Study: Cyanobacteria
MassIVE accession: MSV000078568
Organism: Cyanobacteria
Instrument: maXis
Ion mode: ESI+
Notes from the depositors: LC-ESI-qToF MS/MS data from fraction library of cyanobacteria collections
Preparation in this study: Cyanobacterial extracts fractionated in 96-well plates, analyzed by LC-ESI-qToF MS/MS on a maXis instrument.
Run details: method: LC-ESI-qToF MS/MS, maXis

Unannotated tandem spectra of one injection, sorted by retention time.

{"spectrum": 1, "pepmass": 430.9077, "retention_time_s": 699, "productMz": [127.151, 158.963, 159.966, 226.952, 227.954, 311.291, 312.305, 319.240, 331.176, 362.927, 429.182, 429.256, 429.273, 429.320], "rel_int": [9, 9, 7, 100, 11, 8, 7, 7, 8, 9, 8, 7, 8, 17]}

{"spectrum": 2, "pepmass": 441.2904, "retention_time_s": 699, "productMz": [259.123, 275.110, 303.147, 315.156, 317.085, 351.194, 371.159, 372.149, 399.245, 399.319, 438.245, 438.493, 439.218, 439.506], "rel_int": [34, 45, 31, 36, 31, 32, 100, 36, 37, 35, 99, 70, 32, 54]}

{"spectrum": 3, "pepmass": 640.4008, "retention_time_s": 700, "productMz": [122.099, 129.986, 135.002, 153.053, 226.953, 283.262, 398.250, 436.949, 451.428, 553.286, 569.313, 570.330, 638.545, 638.688], "rel_int": [54, 100, 50, 49, 77, 77, 52, 72, 51, 80, 67, 52, 58, 64]}

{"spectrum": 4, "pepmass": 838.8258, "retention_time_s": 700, "productMz": [129.987, 158.964, 226.952, 362.926, 363.936, 430.918, 566.885, 617.378, 634.396, 634.868, 702.869, 703.865, 770.856, 771.481], "rel_int": [11, 19, 100, 29, 11, 46, 46, 12, 16, 16, 29, 11, 23, 14]}

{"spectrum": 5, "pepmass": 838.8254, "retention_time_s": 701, "productMz": [226.951, 265.967, 294.973, 362.925, 430.917, 498.897, 499.901, 566.887, 567.881, 634.411, 634.870, 702.860, 771.479, 772.487], "rel_int": [100, 13, 14, 25, 25, 14, 12, 48, 12, 14, 26, 24, 11, 13]}

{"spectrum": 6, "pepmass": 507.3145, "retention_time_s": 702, "productMz": [225.218, 242.289, 254.283, 256.265, 257.270, 258.283, 282.317, 286.317, 300.965, 437.236, 441.297, 449.270, 492.546, 504.511], "rel_int": [23, 24, 100, 36, 26, 26, 50, 38, 35, 45, 59, 24, 58, 45]}

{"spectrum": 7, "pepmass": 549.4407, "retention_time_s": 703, "productMz": [130.156, 227.161, 243.945, 270.325, 271.152, 297.282, 339.332, 403.229, 465.239, 481.260, 492.547, 506.572, 508.553, 549.449], "rel_int": [8, 7, 10, 9, 7, 8, 8, 8, 12, 23, 21, 10, 9, 100]}

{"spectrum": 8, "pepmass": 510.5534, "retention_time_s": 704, "productMz": [254.287, 282.312, 283.319, 286.309, 441.295, 466.500, 469.329, 492.546, 493.555, 507.322, 507.804, 508.332, 508.546, 508.577], "rel_int": [17, 9, 14, 13, 22, 18, 8, 18, 12, 19, 16, 27, 100, 50]}

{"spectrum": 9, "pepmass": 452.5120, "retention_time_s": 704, "productMz": [201.105, 214.244, 228.264, 257.310, 261.136, 316.975, 320.863, 329.162, 393.218, 440.443, 449.937, 450.118, 450.283, 450.499], "rel_int": [49, 47, 100, 48, 61, 58, 54, 47, 48, 47, 49, 44, 61, 46]}

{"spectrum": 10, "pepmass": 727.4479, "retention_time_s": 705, "productMz": [158.967, 228.966, 252.883, 320.863, 525.856, 533.496, 576.504, 660.419, 684.473, 685.436, 686.442, 687.443, 725.415, 725.515], "rel_int": [13, 15, 14, 13, 13, 15, 20, 15, 16, 100, 46, 15, 14, 95]}

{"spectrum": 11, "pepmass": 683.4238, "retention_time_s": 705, "productMz": [123.094, 151.155, 189.012, 230.107, 295.261, 341.131, 362.936, 585.279, 594.929, 613.353, 616.395, 618.400, 679.573, 681.000], "rel_int": [50, 50, 54, 51, 56, 50, 51, 52, 52, 82, 100, 91, 67, 57]}

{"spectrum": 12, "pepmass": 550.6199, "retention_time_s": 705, "productMz": [189.089, 282.280, 437.495, 465.539, 481.262, 482.271, 492.555, 493.554, 509.622, 536.517, 547.339, 548.583, 548.614, 550.624], "rel_int": [12, 19, 12, 14, 26, 17, 29, 23, 17, 21, 19, 17, 18, 100]}

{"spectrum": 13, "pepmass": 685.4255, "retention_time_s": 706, "productMz": [226.953, 230.004, 379.915, 429.096, 443.299, 520.579, 594.268, 614.346, 618.415, 634.878, 670.455, 682.457, 683.432, 685.433], "rel_int": [9, 4, 6, 4, 4, 5, 4, 5, 6, 6, 4, 6, 73, 100]}

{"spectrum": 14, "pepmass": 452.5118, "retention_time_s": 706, "productMz": [161.058, 175.953, 177.090, 184.108, 206.119, 218.919, 228.211, 287.123, 351.142, 351.198, 373.148, 385.192, 450.097, 452.518], "rel_int": [6, 8, 6, 5, 7, 5, 5, 6, 5, 7, 6, 7, 6, 100]}

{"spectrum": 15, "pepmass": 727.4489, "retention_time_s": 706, "productMz": [136.121, 150.132, 226.952, 227.954, 419.826, 642.412, 657.366, 685.433, 686.437, 687.441, 723.000, 725.426, 725.514, 727.459], "rel_int": [5, 4, 6, 4, 4, 4, 5, 100, 53, 10, 5, 7, 24, 70]}

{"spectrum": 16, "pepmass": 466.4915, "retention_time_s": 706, "productMz": [102.129, 141.993, 226.951, 228.236, 232.122, 232.977, 242.251, 265.966, 287.819, 463.286, 463.779, 464.295, 464.516, 466.498], "rel_int": [11, 10, 18, 10, 10, 10, 17, 18, 11, 29, 35, 10, 11, 100]}

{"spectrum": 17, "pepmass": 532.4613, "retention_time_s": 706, "productMz": [121.107, 158.964, 226.952, 227.959, 254.143, 331.172, 335.114, 371.159, 490.512, 529.311, 529.405, 529.823, 530.525, 532.468], "rel_int": [10, 14, 43, 9, 10, 11, 9, 9, 10, 9, 17, 10, 17, 100]}

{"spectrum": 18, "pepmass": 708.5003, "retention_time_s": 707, "productMz": [401.931, 439.203, 440.207, 495.263, 496.267, 497.259, 551.325, 552.330, 553.333, 607.393, 663.453, 664.454, 706.450, 708.510], "rel_int": [9, 28, 12, 100, 34, 9, 60, 30, 8, 15, 65, 39, 8, 78]}

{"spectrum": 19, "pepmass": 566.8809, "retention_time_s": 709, "productMz": [158.964, 159.966, 215.134, 226.953, 232.981, 294.945, 356.304, 362.927, 363.933, 364.931, 430.913, 431.918, 439.286, 565.366], "rel_int": [41, 15, 13, 100, 13, 46, 15, 90, 13, 15, 71, 14, 14, 34]}

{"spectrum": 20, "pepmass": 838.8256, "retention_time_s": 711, "productMz": [159.009, 173.122, 173.152, 174.172, 175.169, 227.008, 295.014, 431.025, 567.028, 635.039, 685.609, 686.605, 703.042, 771.060], "rel_int": [8, 100, 6, 7, 11, 43, 5, 13, 9, 11, 7, 9, 7, 6]}

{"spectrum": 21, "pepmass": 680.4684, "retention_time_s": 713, "productMz": [439.203, 440.202, 495.265, 496.267, 497.273, 551.330, 552.329, 553.343, 607.389, 613.332, 663.452, 664.453, 665.460, 678.487], "rel_int": [27, 10, 74, 37, 8, 28, 12, 6, 14, 8, 100, 41, 22, 5]}

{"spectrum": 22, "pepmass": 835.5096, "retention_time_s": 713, "productMz": [173.078, 174.083, 175.122, 176.149, 226.951, 362.924, 430.907, 498.897, 566.890, 634.866, 686.440, 702.878, 771.464], "rel_int": [100, 11, 5, 6, 23, 6, 9, 4, 6, 4, 4, 4, 5]}

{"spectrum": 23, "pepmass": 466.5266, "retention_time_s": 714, "productMz": [243.253, 243.936, 265.956, 281.039, 405.326, 430.219, 432.269, 441.282, 463.281, 463.779, 464.279, 464.308, 464.751, 466.533], "rel_int": [9, 9, 11, 8, 10, 12, 12, 9, 37, 22, 11, 11, 9, 100]}

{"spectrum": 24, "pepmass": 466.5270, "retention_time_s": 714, "productMz": [128.148, 135.003, 155.113, 197.971, 226.954, 242.283, 265.961, 341.212, 463.290, 463.346, 463.782, 464.277, 464.308, 464.529], "rel_int": [49, 40, 33, 43, 64, 37, 70, 45, 70, 44, 62, 100, 94, 43]}

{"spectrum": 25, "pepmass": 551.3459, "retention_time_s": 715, "productMz": [215.094, 307.157, 359.219, 419.261, 442.292, 453.254, 465.286, 481.261, 482.262, 484.257, 492.559, 493.559, 494.536, 549.338], "rel_int": [22, 24, 25, 25, 21, 31, 27, 100, 21, 23, 29, 24, 21, 22]}

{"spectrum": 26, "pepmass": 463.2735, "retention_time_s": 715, "productMz": [132.987, 165.169, 226.955, 227.960, 259.919, 270.321, 283.126, 294.944, 295.125, 333.191, 393.206, 393.997, 460.455, 461.162], "rel_int": [23, 25, 100, 26, 22, 24, 22, 27, 23, 22, 53, 23, 23, 23]}

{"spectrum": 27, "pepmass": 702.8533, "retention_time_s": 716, "productMz": [158.963, 226.952, 294.943, 362.931, 430.916, 431.921, 495.266, 498.904, 551.330, 566.888, 607.398, 634.881, 663.457, 698.917], "rel_int": [16, 66, 13, 48, 100, 13, 23, 25, 12, 28, 14, 23, 21, 14]}

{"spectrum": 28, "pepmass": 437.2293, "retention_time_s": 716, "productMz": [173.120, 184.890, 186.200, 217.077, 226.958, 227.197, 313.119, 315.105, 324.074, 351.103, 369.097, 434.283, 434.371, 435.209], "rel_int": [32, 58, 35, 39, 47, 36, 32, 36, 46, 36, 35, 100, 64, 32]}

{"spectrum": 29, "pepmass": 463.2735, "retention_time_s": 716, "productMz": [158.964, 214.114, 214.247, 226.954, 227.963, 242.287, 256.972, 373.219, 393.204, 430.917, 447.388, 454.832, 460.232, 461.345], "rel_int": [20, 15, 15, 100, 15, 20, 14, 14, 63, 18, 15, 15, 18, 15]}

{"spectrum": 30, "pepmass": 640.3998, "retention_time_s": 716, "productMz": [133.962, 155.069, 282.326, 283.263, 291.009, 439.822, 447.902, 471.143, 472.228, 497.283, 569.322, 596.432, 637.409, 638.685], "rel_int": [37, 47, 40, 53, 40, 36, 37, 40, 42, 45, 50, 40, 100, 71]}

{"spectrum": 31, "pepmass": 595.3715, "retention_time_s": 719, "productMz": [158.964, 214.248, 226.951, 255.293, 282.312, 298.309, 525.289, 526.288, 531.444, 538.605, 550.587, 555.757, 592.649, 593.656], "rel_int": [61, 60, 88, 71, 70, 71, 100, 65, 63, 64, 72, 72, 71, 72]}

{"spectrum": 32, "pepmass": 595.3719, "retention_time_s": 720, "productMz": [226.953, 287.147, 296.335, 299.310, 321.869, 362.921, 458.962, 500.479, 521.792, 525.291, 533.491, 578.418, 593.360, 593.565], "rel_int": [76, 41, 29, 25, 36, 29, 26, 25, 30, 100, 27, 34, 26, 27]}

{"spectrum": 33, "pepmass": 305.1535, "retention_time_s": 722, "productMz": [137.117, 172.042, 226.953, 267.158, 303.104, 303.143, 305.157], "rel_int": [5, 3, 3, 4, 5, 4, 100]}

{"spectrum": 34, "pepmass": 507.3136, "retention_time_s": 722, "productMz": [254.281, 256.298, 257.297, 258.275, 270.317, 282.316, 308.287, 429.262, 437.238, 438.244, 441.300, 492.543, 504.519, 505.519], "rel_int": [43, 49, 28, 47, 26, 100, 26, 25, 45, 33, 95, 55, 29, 39]}

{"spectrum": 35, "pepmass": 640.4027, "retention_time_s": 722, "productMz": [122.097, 198.003, 283.264, 430.910, 437.873, 520.584, 543.508, 569.316, 570.312, 582.616, 637.411, 638.424, 638.669, 640.412], "rel_int": [19, 13, 13, 17, 14, 14, 12, 15, 13, 14, 14, 16, 23, 100]}

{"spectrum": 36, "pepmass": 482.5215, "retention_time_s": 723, "productMz": [159.082, 175.959, 198.225, 226.253, 254.283, 258.281, 277.120, 324.392, 361.251, 441.298, 442.301, 464.517, 480.516, 480.556], "rel_int": [30, 24, 27, 38, 57, 47, 27, 24, 25, 100, 53, 36, 75, 43]}

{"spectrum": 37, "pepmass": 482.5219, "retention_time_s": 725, "productMz": [127.154, 209.045, 226.951, 254.285, 255.289, 256.302, 281.033, 390.178, 399.173, 441.297, 442.305, 464.517, 480.272, 480.522], "rel_int": [23, 23, 33, 100, 45, 25, 24, 23, 23, 68, 30, 66, 26, 55]}

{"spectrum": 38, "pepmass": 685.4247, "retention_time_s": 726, "productMz": [120.988, 158.968, 226.949, 291.225, 311.134, 367.105, 616.387, 619.456, 620.070, 682.396, 682.646, 683.431, 683.551, 685.433], "rel_int": [7, 19, 30, 7, 7, 8, 10, 7, 7, 12, 7, 100, 13, 77]}

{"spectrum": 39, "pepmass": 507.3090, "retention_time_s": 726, "productMz": [98.098, 182.190, 232.088, 254.285, 258.274, 270.316, 282.315, 286.307, 306.151, 437.234, 460.295, 465.270, 492.546, 504.510], "rel_int": [26, 29, 27, 40, 59, 38, 49, 61, 31, 57, 26, 37, 100, 56]}

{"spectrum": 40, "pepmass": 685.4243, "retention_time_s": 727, "productMz": [158.964, 226.950, 243.116, 265.963, 337.145, 430.919, 469.930, 491.217, 494.575, 573.842, 616.402, 629.094, 665.456, 683.435], "rel_int": [8, 11, 5, 9, 6, 6, 5, 5, 6, 5, 8, 6, 5, 100]}

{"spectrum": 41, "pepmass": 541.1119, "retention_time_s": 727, "productMz": [132.989, 136.117, 226.951, 227.959, 265.965, 297.302, 339.170, 408.486, 492.546, 513.321, 538.250, 538.591, 539.270, 539.326], "rel_int": [31, 30, 58, 33, 35, 36, 35, 30, 48, 32, 41, 100, 42, 42]}

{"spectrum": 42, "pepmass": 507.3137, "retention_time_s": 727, "productMz": [97.104, 156.183, 200.104, 226.949, 254.283, 270.314, 286.320, 314.351, 437.242, 441.295, 469.327, 492.545, 504.513, 505.344], "rel_int": [45, 44, 46, 59, 100, 43, 46, 43, 88, 60, 46, 67, 58, 55]}

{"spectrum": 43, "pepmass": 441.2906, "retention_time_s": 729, "productMz": [129.990, 196.076, 209.983, 216.118, 275.108, 295.144, 304.983, 330.141, 382.167, 397.416, 438.238, 439.238, 439.340, 439.511], "rel_int": [36, 28, 28, 29, 26, 28, 30, 27, 26, 28, 100, 37, 32, 26]}

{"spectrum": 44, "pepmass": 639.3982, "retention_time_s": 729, "productMz": [108.084, 158.967, 170.087, 226.950, 266.969, 279.070, 283.261, 303.189, 311.327, 569.308, 575.464, 637.367, 637.405, 639.406], "rel_int": [7, 11, 6, 23, 7, 7, 8, 8, 7, 8, 7, 8, 10, 100]}

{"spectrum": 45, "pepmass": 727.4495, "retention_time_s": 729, "productMz": [122.096, 132.993, 226.948, 260.242, 270.981, 276.232, 414.278, 599.237, 685.433, 686.434, 687.429, 688.448, 725.504, 727.458], "rel_int": [8, 8, 13, 8, 8, 8, 8, 8, 48, 17, 7, 10, 8, 100]}

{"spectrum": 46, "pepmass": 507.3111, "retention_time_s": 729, "productMz": [222.983, 254.284, 258.276, 282.316, 371.159, 385.169, 408.454, 437.235, 437.881, 441.295, 442.298, 492.548, 504.287, 504.511], "rel_int": [53, 77, 95, 90, 62, 47, 65, 88, 50, 55, 54, 99, 59, 100]}

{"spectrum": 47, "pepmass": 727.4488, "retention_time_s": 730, "productMz": [175.141, 226.948, 243.181, 298.927, 311.193, 336.189, 420.898, 483.523, 685.436, 686.433, 687.443, 707.150, 725.500, 727.457], "rel_int": [7, 9, 7, 8, 7, 7, 7, 7, 52, 36, 9, 7, 7, 100]}

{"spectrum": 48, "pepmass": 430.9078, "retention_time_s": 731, "productMz": [141.058, 149.024, 158.966, 226.951, 294.941, 362.925, 427.496, 428.319, 429.176, 429.273, 429.319], "rel_int": [4, 6, 17, 100, 5, 5, 6, 5, 5, 5, 18]}

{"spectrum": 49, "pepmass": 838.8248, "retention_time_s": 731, "productMz": [158.963, 226.952, 294.940, 362.922, 430.913, 498.901, 566.893, 634.883, 635.886, 702.869, 703.861, 770.850, 836.576, 838.834], "rel_int": [12, 100, 11, 16, 22, 10, 30, 13, 9, 21, 10, 9, 11, 10]}

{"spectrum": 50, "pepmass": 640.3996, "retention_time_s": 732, "productMz": [167.013, 184.079, 218.090, 320.187, 336.942, 367.076, 477.122, 491.306, 503.379, 569.324, 570.309, 571.324, 637.407, 638.890], "rel_int": [58, 76, 60, 65, 66, 61, 61, 64, 60, 74, 100, 74, 72, 61]}

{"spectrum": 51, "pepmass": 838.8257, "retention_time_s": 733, "productMz": [71.037, 158.967, 226.952, 227.041, 294.938, 362.927, 430.916, 566.890, 634.876, 702.869, 702.941, 770.853, 771.483, 772.504], "rel_int": [7, 24, 100, 7, 12, 13, 27, 26, 22, 20, 10, 7, 13, 10]}

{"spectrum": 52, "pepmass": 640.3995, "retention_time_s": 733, "productMz": [108.080, 150.132, 169.090, 171.117, 226.945, 265.963, 364.952, 431.927, 433.885, 436.871, 569.313, 576.497, 637.390, 638.383], "rel_int": [43, 45, 39, 39, 44, 66, 43, 43, 40, 42, 74, 100, 42, 67]}

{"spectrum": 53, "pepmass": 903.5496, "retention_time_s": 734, "productMz": [158.963, 226.952, 294.939, 362.926, 379.934, 430.916, 464.273, 498.899, 566.891, 634.880, 703.870, 770.851, 838.830, 872.620], "rel_int": [33, 100, 29, 28, 14, 42, 14, 24, 15, 38, 13, 12, 14, 13]}

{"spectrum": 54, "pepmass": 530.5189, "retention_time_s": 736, "productMz": [130.158, 158.964, 189.091, 226.949, 227.205, 227.956, 261.132, 322.980, 362.922, 379.919, 394.244, 455.311, 528.551, 530.523], "rel_int": [8, 8, 9, 53, 8, 12, 8, 8, 11, 8, 9, 10, 17, 100]}

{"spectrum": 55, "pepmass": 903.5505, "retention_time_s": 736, "productMz": [158.962, 226.951, 265.959, 362.923, 430.917, 466.529, 494.567, 498.898, 566.885, 634.883, 702.862, 770.843, 872.622, 899.494], "rel_int": [16, 100, 13, 16, 15, 16, 16, 24, 15, 22, 21, 19, 14, 15]}

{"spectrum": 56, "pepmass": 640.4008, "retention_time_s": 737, "productMz": [129.988, 136.112, 203.056, 226.953, 265.959, 283.263, 362.922, 504.945, 569.315, 637.407, 638.420, 638.456, 638.691, 640.410], "rel_int": [21, 30, 20, 23, 41, 20, 16, 19, 33, 18, 22, 26, 38, 100]}

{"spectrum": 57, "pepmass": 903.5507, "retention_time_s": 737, "productMz": [158.963, 226.953, 362.923, 373.202, 430.916, 466.533, 483.540, 500.925, 524.337, 566.891, 634.877, 770.859, 771.862, 903.562], "rel_int": [27, 100, 20, 12, 14, 11, 13, 9, 9, 26, 29, 10, 9, 50]}

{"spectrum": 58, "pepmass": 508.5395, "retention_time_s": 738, "productMz": [226.956, 254.284, 256.266, 256.296, 258.279, 268.298, 284.296, 284.335, 437.235, 439.238, 441.301, 442.304, 492.546, 506.535], "rel_int": [37, 51, 100, 41, 59, 35, 69, 42, 50, 36, 75, 46, 44, 47]}

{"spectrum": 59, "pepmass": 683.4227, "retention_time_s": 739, "productMz": [158.964, 177.001, 225.058, 226.955, 243.948, 244.124, 320.886, 430.919, 430.948, 613.343, 615.347, 618.413, 679.404, 681.427], "rel_int": [27, 33, 27, 100, 32, 34, 29, 38, 32, 43, 28, 32, 35, 50]}

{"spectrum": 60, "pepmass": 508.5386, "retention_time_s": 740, "productMz": [240.271, 254.286, 256.266, 257.264, 282.320, 283.322, 284.296, 286.310, 298.312, 304.989, 327.345, 441.296, 442.301, 492.550], "rel_int": [24, 47, 100, 26, 74, 26, 62, 47, 31, 32, 31, 92, 47, 47]}

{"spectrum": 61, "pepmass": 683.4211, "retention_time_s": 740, "productMz": [143.029, 175.118, 226.951, 268.298, 283.262, 305.147, 343.130, 546.496, 557.019, 558.316, 586.363, 613.339, 640.608, 679.469], "rel_int": [68, 55, 100, 56, 61, 55, 80, 56, 68, 57, 71, 80, 56, 60]}

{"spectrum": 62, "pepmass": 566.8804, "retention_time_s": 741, "productMz": [158.964, 173.080, 226.952, 254.283, 294.947, 362.924, 430.913, 522.563, 523.557, 530.523, 563.369, 563.409, 564.622, 565.324], "rel_int": [32, 10, 100, 22, 16, 72, 47, 14, 13, 12, 11, 17, 15, 16]}

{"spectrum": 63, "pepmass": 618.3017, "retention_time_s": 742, "productMz": [315.056, 316.062, 317.057, 333.069, 334.069, 335.065, 521.225, 522.227, 523.221, 524.227, 577.288, 578.292, 579.286, 580.283], "rel_int": [100, 9, 36, 57, 14, 43, 57, 22, 36, 12, 72, 37, 28, 8]}

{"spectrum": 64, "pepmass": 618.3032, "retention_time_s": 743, "productMz": [315.056, 317.054, 333.068, 334.070, 335.068, 336.069, 521.224, 522.228, 523.223, 524.232, 577.287, 578.289, 579.283, 580.286], "rel_int": [80, 36, 87, 12, 40, 11, 65, 38, 40, 16, 100, 33, 40, 12]}

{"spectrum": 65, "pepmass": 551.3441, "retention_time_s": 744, "productMz": [161.045, 264.018, 265.966, 298.355, 481.262, 482.269, 492.551, 508.543, 509.542, 548.507, 548.573, 549.351, 549.497, 549.612], "rel_int": [7, 7, 7, 8, 14, 13, 13, 100, 31, 8, 8, 13, 12, 10]}

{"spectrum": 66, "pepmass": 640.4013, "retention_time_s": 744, "productMz": [122.100, 134.102, 207.132, 265.957, 296.335, 333.963, 336.773, 378.914, 413.246, 507.135, 523.580, 537.927, 638.682, 640.408], "rel_int": [16, 20, 14, 21, 17, 14, 14, 17, 15, 14, 16, 18, 31, 100]}

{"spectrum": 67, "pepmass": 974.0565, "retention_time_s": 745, "productMz": [158.963, 226.953, 362.926, 430.913, 466.533, 467.452, 467.538, 468.539, 566.890, 634.864, 702.861, 770.841, 838.834, 904.539], "rel_int": [5, 30, 10, 9, 100, 5, 31, 8, 5, 6, 6, 9, 8, 6]}

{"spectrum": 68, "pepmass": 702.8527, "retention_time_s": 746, "productMz": [158.965, 195.093, 226.950, 228.960, 244.191, 362.925, 430.913, 498.903, 552.358, 566.888, 568.884, 699.412, 699.990, 700.385], "rel_int": [36, 9, 85, 12, 9, 34, 100, 13, 9, 24, 12, 13, 11, 11]}

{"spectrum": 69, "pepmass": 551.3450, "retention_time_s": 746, "productMz": [96.925, 226.950, 256.264, 259.161, 265.961, 481.265, 482.261, 492.552, 508.545, 509.542, 510.556, 548.601, 549.412, 551.349], "rel_int": [6, 10, 5, 6, 5, 15, 6, 13, 100, 39, 9, 8, 11, 25]}

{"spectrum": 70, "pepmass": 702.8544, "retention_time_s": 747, "productMz": [158.963, 226.950, 228.957, 265.971, 311.221, 353.917, 362.923, 427.872, 430.910, 498.899, 566.889, 634.870, 656.749, 699.562], "rel_int": [43, 100, 7, 8, 7, 8, 15, 8, 67, 22, 10, 8, 8, 8]}

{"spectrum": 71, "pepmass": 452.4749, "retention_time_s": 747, "productMz": [158.151, 189.017, 228.230, 232.983, 257.269, 317.917, 329.132, 341.213, 386.962, 419.759, 449.298, 450.198, 450.391, 452.479], "rel_int": [10, 8, 11, 12, 7, 8, 7, 10, 8, 8, 7, 13, 7, 100]}

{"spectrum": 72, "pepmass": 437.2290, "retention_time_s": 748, "productMz": [133.107, 141.126, 177.121, 188.997, 250.985, 253.970, 268.199, 371.828, 372.977, 389.318, 434.197, 434.291, 435.281, 437.235], "rel_int": [6, 4, 4, 4, 4, 4, 4, 4, 4, 4, 4, 4, 8, 100]}

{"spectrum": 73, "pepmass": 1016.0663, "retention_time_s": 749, "productMz": [158.964, 217.102, 226.950, 265.967, 279.059, 362.919, 430.913, 466.541, 508.541, 509.544, 510.556, 511.562, 682.409, 1016.059], "rel_int": [7, 7, 24, 8, 6, 8, 7, 9, 100, 47, 28, 7, 7, 6]}

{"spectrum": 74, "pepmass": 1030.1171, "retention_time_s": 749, "productMz": [158.960, 226.948, 339.726, 422.880, 430.900, 498.915, 508.534, 510.544, 511.557, 521.575, 522.593, 523.597, 524.596, 525.384], "rel_int": [12, 10, 4, 4, 6, 6, 5, 6, 5, 6, 100, 47, 16, 5]}

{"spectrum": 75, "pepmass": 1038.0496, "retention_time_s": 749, "productMz": [158.961, 226.951, 294.941, 362.923, 420.889, 430.908, 431.919, 498.903, 522.601, 530.523, 531.525, 533.516, 634.875, 1038.044], "rel_int": [22, 60, 14, 33, 11, 14, 11, 11, 17, 100, 40, 11, 13, 17]}

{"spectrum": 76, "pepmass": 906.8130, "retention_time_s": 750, "productMz": [226.952, 294.942, 362.924, 430.918, 452.483, 453.482, 498.898, 566.889, 634.874, 770.856, 772.847, 838.843, 903.567, 904.570], "rel_int": [100, 20, 46, 24, 18, 31, 28, 24, 22, 34, 18, 22, 20, 18]}

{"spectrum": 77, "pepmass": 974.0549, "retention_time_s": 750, "productMz": [158.965, 226.952, 294.940, 362.927, 430.916, 466.534, 467.537, 468.539, 522.598, 523.600, 702.862, 770.853], "rel_int": [10, 20, 6, 6, 5, 100, 45, 7, 15, 8, 7, 4]}

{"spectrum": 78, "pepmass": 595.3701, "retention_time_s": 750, "productMz": [184.890, 226.953, 256.258, 331.173, 362.920, 430.907, 456.834, 457.841, 494.567, 525.287, 538.587, 539.596, 547.273, 562.873], "rel_int": [60, 100, 44, 46, 44, 77, 40, 45, 47, 96, 52, 52, 40, 42]}
